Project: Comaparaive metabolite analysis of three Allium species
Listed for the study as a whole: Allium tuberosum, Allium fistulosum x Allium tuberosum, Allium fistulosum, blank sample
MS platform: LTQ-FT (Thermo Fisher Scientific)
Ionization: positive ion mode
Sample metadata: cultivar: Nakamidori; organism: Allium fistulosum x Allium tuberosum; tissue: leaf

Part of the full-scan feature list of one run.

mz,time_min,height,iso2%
541.274,39.64,1.5e4,-
961.794,39.68,2.9e4,-
142.098,39.68,2.2e4,-
630.192,39.68,1.7e4,-
593.158,39.71,1.4e4,-
236.184,39.74,7.3e4,-
599.410,39.74,5.4e4,-
463.138,39.74,1.8e4,-
478.293,39.77,7.5e4,-
810.379,39.77,4.0e4,-
215.849,39.77,1.5e4,-
316.088,39.77,1.5e4,-
315.089,39.80,4.2e4,-
389.106,39.80,2.0e4,-
297.082,39.83,3.1e4,-
583.415,39.83,2.6e4,-
812.422,39.83,2.4e4,-
1056.593,39.93,2.4e4,-
253.086,39.93,2.1e4,-
811.373,39.93,1.7e4,-
810.902,39.96,7.7e4,-
236.184,39.96,6.8e4,-
211.133,39.99,2.6e4,-
378.028,39.99,2.2e4,-
318.089,39.99,1.7e4,-
224.012,40.02,6.9e4,-
655.390,40.02,5.7e4,-
558.586,40.02,2.6e4,-
539.147,40.05,2.0e4,-
466.127,40.05,1.5e4,-
358.332,40.09,7.0e4,-
818.915,40.09,1.8e4,-
376.032,40.11,3.2e4,-
779.542,40.11,2.6e4,-
540.938,40.11,1.8e4,-
378.039,40.15,3.8e4,-
1469.425,40.18,4.2e4,-
297.082,40.18,2.8e4,-
1116.300,40.21,5.4e4,-
1116.802,40.21,2.9e4,-
